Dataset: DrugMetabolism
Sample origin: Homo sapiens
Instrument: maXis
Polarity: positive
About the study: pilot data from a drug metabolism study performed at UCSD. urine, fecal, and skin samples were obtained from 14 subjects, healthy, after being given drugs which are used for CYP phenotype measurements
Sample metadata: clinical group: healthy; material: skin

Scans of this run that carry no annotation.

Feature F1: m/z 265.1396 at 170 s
83.079 1
121.097 1
135.076 1
139.108 1
149.093 1
183.103 1
189.130 1
191.068 1
191.102 1
201.079 1
207.101 1
207.135 1
209.116 7
211.083 1
231.137 1
247.138 1
249.108 1
249.148 4
261.988 1
263.084 1
263.122 1
265.140 100

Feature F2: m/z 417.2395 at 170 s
87.039 19
89.052 100
99.042 12
123.115 12
133.081 91
144.074 27
155.093 13
165.092 12
166.087 75
167.067 17
167.104 22
173.058 12
177.109 34
188.099 37
210.088 12
210.115 36
232.129 28
239.154 12
309.180 14
319.141 18
337.100 11
401.162 13

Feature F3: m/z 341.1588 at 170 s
95.044 7
141.051 8
153.090 6
155.033 7
163.073 38
167.067 13
167.105 9
169.046 98
170.054 100
171.060 12
181.049 6
213.083 4
231.106 4
259.127 5
267.156 6
279.160 5
291.120 9
305.140 7
306.151 5
339.176 22
339.211 9
341.158 25

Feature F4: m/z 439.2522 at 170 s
89.053 100
102.062 6
124.077 7
133.081 97
134.087 6
144.072 71
155.094 9
166.087 80
177.109 63
178.115 6
188.100 72
199.124 14
210.115 40
221.137 23
232.128 24
243.152 5
254.141 11
309.185 5
428.753 5
436.773 5
437.249 19
439.249 18

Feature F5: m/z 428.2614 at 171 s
80.049 19
87.038 6
89.054 100
102.062 23
124.077 31
131.065 6
133.081 89
134.084 7
146.089 13
155.096 37
164.098 4
177.109 50
181.116 5
190.113 6
199.124 18
221.134 21
225.149 3
243.145 3
285.146 4
393.233 4
425.717 11
426.260 4

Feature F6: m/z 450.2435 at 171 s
89.054 3
133.082 3
144.073 2
166.089 2
177.108 1
181.040 1
188.102 3
210.113 1
221.139 1
232.130 1
265.140 1
390.390 1
439.252 2
439.754 2
447.235 3
447.736 6
448.232 2
448.286 1
450.244 100

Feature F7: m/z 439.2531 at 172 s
89.053 50
103.031 10
122.058 12
133.082 69
144.077 14
166.085 35
177.107 13
185.079 8
188.099 31
210.115 11
232.130 17
252.089 8
265.157 8
324.152 10
325.157 8
353.210 9
365.103 10
379.174 11
421.224 9
436.213 10
437.216 51
437.248 100

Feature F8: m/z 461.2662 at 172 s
89.053 87
102.063 7
131.068 7
133.081 100
144.074 45
146.087 9
155.095 8
166.086 94
177.108 63
188.099 35
199.119 12
210.115 35
221.138 29
222.142 8
232.129 14
251.117 7
254.141 19
309.194 8
393.206 8
459.163 10
459.242 8
461.261 24

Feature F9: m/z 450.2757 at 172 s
80.047 8
87.035 10
89.053 75
91.057 5
102.061 17
113.051 6
124.076 30
133.081 100
134.086 8
146.088 11
155.095 35
164.102 7
168.104 6
177.111 58
178.112 9
199.122 20
221.136 20
239.144 5
265.166 5
266.168 5
439.246 5
448.234 6

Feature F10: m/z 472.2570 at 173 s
89.054 4
123.112 1
133.082 4
144.072 3
177.107 3
188.101 6
210.111 1
221.139 1
223.075 1
233.077 2
237.084 2
251.106 2
254.141 3
265.144 2
279.135 5
279.167 1
297.145 4
461.266 5
469.252 9
469.747 10
470.271 4
472.256 100

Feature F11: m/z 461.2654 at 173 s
87.038 11
89.054 100
133.082 83
134.084 12
144.073 46
166.088 64
177.108 48
178.112 20
188.101 45
199.121 14
210.115 25
221.133 16
232.125 47
261.126 15
265.159 10
283.166 12
298.161 11
305.151 14
423.267 11
441.169 11
458.228 10
461.261 42

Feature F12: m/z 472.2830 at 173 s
80.047 14
87.038 10
89.053 82
102.061 21
124.076 15
131.064 9
133.081 100
134.087 9
146.090 14
155.095 28
168.102 6
177.108 62
199.123 15
210.114 7
221.138 18
233.083 6
243.150 10
261.111 5
297.150 9
469.205 8
469.263 23
469.743 7

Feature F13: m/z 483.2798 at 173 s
89.054 81
102.062 7
131.065 5
133.082 100
134.085 4
144.072 51
155.103 5
166.087 49
177.109 42
178.108 5
188.100 44
210.115 21
221.136 28
232.127 26
243.147 10
254.142 11
265.166 6
276.162 5
283.141 4
283.174 8
480.248 6
481.240 21

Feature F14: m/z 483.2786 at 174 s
89.053 100
91.069 11
133.082 96
144.073 60
155.096 9
166.086 86
175.091 15
177.108 58
188.100 67
199.123 29
210.115 33
221.137 35
232.126 34
239.144 13
243.148 15
254.143 16
276.154 9
283.153 11
283.171 9
472.284 8
481.241 38
481.277 36

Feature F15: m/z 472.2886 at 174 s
80.050 6
87.039 7
89.053 83
102.062 30
124.076 8
131.062 10
133.082 100
134.084 6
135.089 7
142.087 8
146.089 11
155.096 23
165.088 6
175.097 8
177.109 60
178.110 8
199.123 17
221.136 27
243.143 7
469.259 23
470.248 7
470.274 9

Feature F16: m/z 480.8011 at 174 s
89.055 57
133.079 64
144.072 99
155.098 22
166.087 100
177.111 48
188.104 16
210.115 38
221.139 19
232.128 25
262.121 12
267.124 21
283.158 18
295.156 12
298.146 15
299.161 17
325.162 14
353.223 17
439.145 12
472.289 17
479.221 43
479.260 40

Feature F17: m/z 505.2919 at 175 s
87.037 8
89.053 78
133.082 100
144.072 28
155.095 14
166.087 66
177.109 53
188.101 46
199.123 8
210.114 38
221.137 20
232.127 28
233.080 8
243.150 7
254.141 24
265.160 9
283.178 7
293.130 11
295.054 8
295.188 7
502.261 7
505.290 20

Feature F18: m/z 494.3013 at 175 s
80.048 9
87.036 12
89.054 79
102.066 15
124.074 10
131.063 9
133.081 100
155.094 41
164.102 10
177.109 78
178.116 14
199.123 31
210.111 8
221.136 43
233.075 28
243.154 9
281.136 11
283.150 28
303.026 11
491.259 19
491.766 12
492.267 8

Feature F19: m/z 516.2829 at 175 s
89.053 4
133.083 3
145.047 2
188.101 1
191.138 3
193.158 1
210.114 3
211.167 4
232.130 2
233.077 4
254.141 2
276.157 1
305.108 2
307.149 6
309.161 2
505.289 2
505.801 2
506.297 2
513.271 5
513.778 5
514.305 1
516.282 100

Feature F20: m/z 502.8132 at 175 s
89.054 100
133.081 67
144.073 42
166.087 44
177.110 72
178.997 18
188.099 30
199.124 19
210.115 19
221.139 20
222.129 18
233.077 43
267.051 56
285.063 44
291.120 84
293.134 33
293.170 19
295.051 85
295.148 36
313.060 74
459.137 22
501.259 27

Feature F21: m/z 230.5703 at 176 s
89.053 2
105.028 100
106.030 5
145.013 14
149.056 27
150.059 14
151.064 2
160.988 16
163.023 14
165.990 2
178.999 29
181.034 9
183.998 2
197.010 37
207.051 17
208.060 2
212.085 2
214.988 2
215.021 26
216.022 3
225.065 9

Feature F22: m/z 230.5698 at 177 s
89.056 3
105.027 100
106.032 7
118.990 3
137.009 4
145.012 8
149.057 27
150.059 17
151.061 4
160.988 26
163.021 8
178.998 34
180.002 3
181.043 3
189.107 3
197.009 36
198.016 6
207.052 25
212.097 7
215.020 23
216.021 4
225.062 28

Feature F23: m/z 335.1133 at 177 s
105.027 6
149.054 3
160.990 2
207.051 3
230.068 100
231.070 4
267.053 6
285.064 5

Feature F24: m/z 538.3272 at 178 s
87.038 12
89.053 57
102.062 23
124.077 14
133.081 100
134.084 11
144.071 8
146.091 22
155.097 44
166.085 8
177.110 79
178.113 9
199.124 35
221.138 41
243.144 24
265.164 14
283.181 8
317.098 8
535.291 24
535.786 11
536.243 9
536.293 17

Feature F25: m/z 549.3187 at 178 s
89.053 9
133.081 10
144.071 5
155.104 2
166.088 8
177.111 9
181.050 2
188.100 3
210.114 6
221.137 6
232.127 4
233.077 13
254.143 3
336.186 2
337.103 100
337.162 5
337.189 3
338.109 19
339.106 3
546.289 3
546.787 2

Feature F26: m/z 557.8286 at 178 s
89.054 48
133.080 97
166.086 44
177.113 75
188.099 39
221.130 31
230.070 18
232.124 23
233.076 40
243.147 25
337.102 24
347.149 48
349.161 63
351.178 75
351.215 36
365.025 20
549.324 100
550.321 20
555.203 23
555.284 43
555.342 41
556.280 19

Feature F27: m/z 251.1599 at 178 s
99.078 5
109.098 5
135.071 5
145.115 4
153.093 4
161.092 4
162.094 4
164.076 5
166.083 5
170.074 4
184.082 6
187.147 7
206.085 7
207.100 4
211.074 8
214.131 5
220.067 5
229.076 12
233.092 4
247.079 4
247.124 5
251.160 100

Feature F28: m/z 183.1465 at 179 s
83.043 3
85.061 3
93.065 2
97.059 3
114.967 3
123.040 5
125.053 3
135.045 3
137.096 3
137.129 3
141.956 4
150.058 13
155.064 3
156.092 2
156.133 100
157.138 5
159.062 3
161.065 2
165.091 3
165.123 6
183.146 32

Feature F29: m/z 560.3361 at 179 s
87.036 13
89.054 56
102.062 13
124.078 24
133.082 100
134.085 10
146.090 10
155.095 21
175.091 11
177.109 56
199.125 26
221.136 60
243.149 23
307.148 9
337.102 48
349.163 25
351.179 38
352.178 9
353.223 9
549.316 16
557.294 17
557.838 13

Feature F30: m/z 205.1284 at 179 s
105.026 2
123.038 2
125.017 3
133.040 2
134.044 4
139.030 3
149.093 2
152.055 8
165.128 2
167.066 2
172.020 2
172.072 3
178.082 3
178.117 16
179.070 2
180.083 2
182.058 2
187.085 5
189.121 2
194.097 3
203.093 2
205.128 100

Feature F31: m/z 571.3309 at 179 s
89.053 39
133.083 74
142.088 18
144.073 67
155.097 21
177.112 46
181.046 25
184.069 95
188.101 52
210.114 35
221.140 30
232.126 30
239.160 19
254.141 18
337.105 26
351.217 23
365.135 100
366.135 23
568.301 39
568.799 23
569.260 47
569.334 76

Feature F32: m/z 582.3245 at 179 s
80.051 6
89.054 20
102.061 7
124.078 5
133.081 34
155.095 10
166.085 5
177.109 26
199.124 13
221.138 6
243.150 8
265.141 6
267.158 10
309.184 5
337.104 12
351.177 6
391.163 5
579.312 17
579.812 10
579.845 9
580.349 13
582.319 100

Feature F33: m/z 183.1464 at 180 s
116.080 6
123.040 6
123.075 7
125.062 9
126.084 8
141.952 12
143.964 5
152.055 15
155.065 5
155.102 5
155.124 6
156.135 100
157.138 10
159.979 8
165.088 16
173.058 6
181.058 12
183.147 27

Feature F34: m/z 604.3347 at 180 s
89.052 8
133.081 7
144.072 3
155.096 3
177.109 9
188.097 5
221.137 2
229.125 3
232.125 3
254.144 4
276.145 2
281.158 2
335.183 7
337.108 5
351.182 4
365.146 3
593.345 5
593.868 3
601.326 9
601.845 7
602.361 7
604.336 100

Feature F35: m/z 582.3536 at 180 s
87.038 24
89.055 57
102.062 17
133.082 100
134.083 15
155.096 42
164.102 18
166.084 20
177.108 92
199.121 25
209.079 19
221.137 53
265.135 15
265.167 27
267.156 41
268.086 19
337.102 40
352.184 19
571.334 16
579.318 47
579.351 37
580.330 20

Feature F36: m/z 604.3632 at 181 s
89.053 58
124.077 19
133.081 77
155.098 42
168.105 19
177.109 93
199.122 63
210.116 22
221.136 60
222.139 23
243.154 29
277.105 100
291.119 18
323.179 19
337.105 38
351.215 78
365.139 35
391.209 21
571.367 18
601.255 22
601.858 18
602.354 19

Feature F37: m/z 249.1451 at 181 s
81.067 5
107.079 7
111.074 5
123.054 7
132.048 4
141.089 4
147.111 10
160.059 6
160.986 5
172.043 8
174.046 4
178.074 8
186.033 7
189.099 6
199.088 4
209.035 5
213.120 5
216.057 9
231.136 4
240.120 10
242.144 6
249.144 100

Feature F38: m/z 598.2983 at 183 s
107.044 3
133.046 7
184.070 74
185.074 4
187.108 3
259.081 3
283.164 11
295.103 3
307.167 30
308.171 14
337.107 3
349.177 11
350.180 3
361.179 9
379.187 3
391.191 5
409.203 3
415.238 2
595.341 14
596.295 2
596.349 4
598.300 100

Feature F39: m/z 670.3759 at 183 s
89.055 5
133.082 5
144.076 4
149.057 3
153.094 4
166.088 7
177.110 5
181.045 4
188.102 9
210.114 5
263.132 5
281.165 4
320.181 4
367.203 3
469.223 4
578.150 3
659.390 4
659.881 4
667.345 10
667.896 23
668.421 8
670.372 100

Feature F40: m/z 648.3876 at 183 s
89.052 15
133.080 14
149.050 5
151.078 5
166.089 7
193.088 5
221.135 10
243.157 5
307.178 5
335.183 6
336.179 6
337.104 100
338.107 15
347.191 5
349.155 5
351.216 6
365.129 8
365.190 6
367.223 5
645.346 10
645.889 5
646.321 5

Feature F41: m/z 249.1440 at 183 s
107.080 2
123.110 4
129.050 4
130.029 2
131.060 2
134.105 2
140.139 3
141.084 2
150.085 2
163.108 2
177.068 2
180.059 2
181.074 3
193.084 1
197.007 1
199.079 1
209.100 2
215.137 1
232.094 1
233.120 2
247.074 2
249.144 100

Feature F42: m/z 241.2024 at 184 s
106.028 8
121.057 11
123.110 50
125.096 11
138.123 8
140.138 10
141.078 9
154.121 9
157.022 10
164.072 23
168.057 9
173.047 15
201.010 11
202.121 11
207.132 18
209.076 16
221.097 11
222.116 8
223.145 22
225.147 21
233.105 11
241.203 100

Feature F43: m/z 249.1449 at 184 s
85.057 2
107.077 2
108.011 3
123.111 3
138.089 2
143.030 2
143.086 4
176.111 2
176.140 2
179.034 2
180.001 2
191.083 2
193.106 3
193.129 2
210.110 2
219.044 2
228.106 3
231.094 5
232.070 5
232.137 2
233.108 2
249.145 100

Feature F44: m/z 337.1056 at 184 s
130.076 1
149.091 1
152.038 1
167.069 1
168.098 1
187.108 1
189.122 1
211.103 1
215.117 1
221.077 1
229.198 1
243.094 1
259.094 1
283.171 1
301.180 1
303.098 1
303.192 1
318.173 1
319.141 1
335.140 5
335.181 18
337.104 100

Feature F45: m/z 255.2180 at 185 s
121.102 12
125.060 6
132.931 7
148.120 12
153.013 10
154.152 7
156.129 8
169.084 17
181.036 6
202.081 7
210.112 12
210.142 8
212.196 8
220.133 8
226.103 6
231.051 8
237.157 15
238.113 7
242.108 17
243.100 12
249.059 7
255.219 100

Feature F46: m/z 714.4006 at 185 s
83.042 9
133.095 11
149.091 7
151.070 7
167.110 7
199.122 7
252.147 7
265.146 7
351.181 6
353.205 6
367.212 6
403.172 6
407.206 6
435.195 8
467.719 6
470.281 7
612.370 6
711.359 8
711.455 6
711.922 19
712.423 14
714.401 100

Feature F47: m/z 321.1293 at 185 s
78.992 2
97.060 2
119.085 2
141.083 2
143.104 2
151.082 2
163.090 2
165.090 2
169.120 3
187.145 3
201.091 3
215.057 3
222.085 3
237.163 2
245.119 3
267.059 3
287.115 2
303.134 2
304.180 3
319.117 7
319.155 5
321.129 100

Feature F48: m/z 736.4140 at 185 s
81.028 6
83.044 6
161.093 6
247.129 7
254.154 6
255.132 10
277.161 5
295.198 5
323.089 6
349.157 6
363.181 5
367.180 7
369.212 6
375.216 5
381.182 6
401.245 7
451.231 6
499.289 6
529.799 6
733.929 6
734.453 12
736.418 100

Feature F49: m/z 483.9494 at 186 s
89.053 37
102.064 19
109.058 18
127.107 22
133.080 45
146.089 23
166.092 17
177.106 23
191.094 16
199.123 16
223.131 19
232.129 19
393.226 23
413.268 18
441.173 16
463.200 16
481.211 38
481.243 74
481.274 100
481.921 46
482.211 37
482.281 36

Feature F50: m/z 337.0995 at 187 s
121.097 1
123.065 1
163.075 1
167.102 1
181.081 1
189.044 1
232.087 1
235.130 1
245.075 1
251.090 1
257.148 1
264.069 1
269.087 1
271.136 1
294.126 1
300.029 1
317.176 1
319.147 1
320.150 1
335.139 4
335.183 15
337.104 100

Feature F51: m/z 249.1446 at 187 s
93.064 3
107.043 5
127.105 3
136.090 4
147.101 4
153.013 4
161.071 4
163.087 4
171.116 5
172.054 5
187.096 3
188.001 5
188.036 5
195.064 4
207.080 4
223.007 3
224.090 5
229.108 4
233.140 3
247.078 4
247.134 4
249.146 100

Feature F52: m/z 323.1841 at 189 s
123.075 10
125.055 6
137.057 8
145.089 5
161.095 6
161.136 5
163.066 5
169.042 6
179.059 6
179.141 6
203.149 6
210.149 8
214.044 6
242.106 8
244.057 7
259.091 5
288.171 5
303.926 6
305.182 5
321.126 8
321.166 31
323.181 100

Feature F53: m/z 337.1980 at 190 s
85.021 2
95.048 3
136.077 2
149.056 2
153.043 2
159.064 2
168.138 3
174.035 2
183.134 2
189.030 3
207.072 2
209.106 2
215.044 1
222.139 2
245.047 2
249.151 2
261.144 2
271.240 2
275.204 2
299.146 2
335.183 23
337.199 100

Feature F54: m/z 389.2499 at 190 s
102.057 3
149.092 3
165.060 2
191.069 2
233.151 2
235.088 2
235.127 3
241.225 3
245.215 3
259.076 3
273.076 2
306.147 3
309.081 3
337.109 3
351.115 3
370.264 3
371.190 4
371.217 3
387.179 2
387.233 3
387.281 4
389.250 100

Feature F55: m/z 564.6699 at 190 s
87.039 28
89.055 39
133.080 100
147.114 21
155.096 18
177.108 22
211.116 18
223.132 16
249.145 28
250.150 23
251.124 15
337.102 92
337.201 43
338.106 21
339.107 22
351.174 19
365.133 26
549.326 22
561.262 24
561.326 16
562.237 21
562.306 41

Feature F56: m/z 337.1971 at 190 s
123.052 2
126.988 1
127.073 2
135.076 1
139.070 1
179.097 1
181.030 1
193.079 2
203.055 2
218.045 1
252.140 1
255.142 1
262.074 2
265.143 2
279.112 1
301.181 2
321.140 2
321.186 1
328.143 2
333.069 1
335.181 13
337.200 100

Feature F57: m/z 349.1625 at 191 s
99.039 3
109.097 2
133.056 2
153.053 2
171.095 3
179.103 2
180.024 2
205.083 2
207.100 5
213.053 2
221.117 2
245.158 2
274.144 2
305.185 3
311.198 2
316.179 2
331.190 7
333.164 3
333.201 3
347.144 5
347.184 9
349.162 100

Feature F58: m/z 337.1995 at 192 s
111.036 2
125.090 3
133.097 3
135.079 4
137.014 3
143.081 4
149.054 4
153.080 3
165.089 5
165.134 2
172.067 2
183.101 3
190.069 3
195.101 2
219.095 3
236.114 3
259.165 2
267.085 3
319.187 4
335.183 33
335.270 2
337.199 100

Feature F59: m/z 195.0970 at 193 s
75.020 10
81.062 15
101.056 11
123.109 11
135.040 11
139.064 5
149.128 7
159.143 8
171.063 6
177.155 8
179.069 7
193.054 7
195.096 100

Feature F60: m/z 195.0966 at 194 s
89.051 11
105.031 7
105.067 7
125.093 5
132.083 6
159.112 5
161.054 6
162.067 5
163.067 5
166.066 9
171.072 8
171.102 5
176.075 10
177.087 7
185.084 6
195.094 100

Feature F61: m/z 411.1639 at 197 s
125.094 11
143.107 10
151.109 13
167.105 11
181.122 13
183.105 13
193.158 9
207.098 13
207.134 11
209.112 10
221.160 10
247.128 12
256.074 10
297.157 16
351.137 29
352.136 15
367.181 11
391.208 10
393.231 14
409.212 64
409.253 47
411.166 100

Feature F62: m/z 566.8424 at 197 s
89.056 22
124.073 16
135.079 14
155.097 15
177.112 10
199.125 11
213.110 11
254.130 12
271.116 12
285.108 9
335.185 16
337.101 100
337.197 16
338.101 26
381.158 10
391.160 10
445.254 10
465.251 9
563.356 24
564.278 10
564.352 21
565.209 12

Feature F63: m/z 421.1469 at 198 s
125.091 1
147.115 1
157.082 1
213.110 1
227.126 1
231.118 1
245.137 2
253.098 1
333.096 1
383.205 1
401.216 1
402.234 1
419.165 1
419.205 4
419.240 8
419.331 1
421.147 100
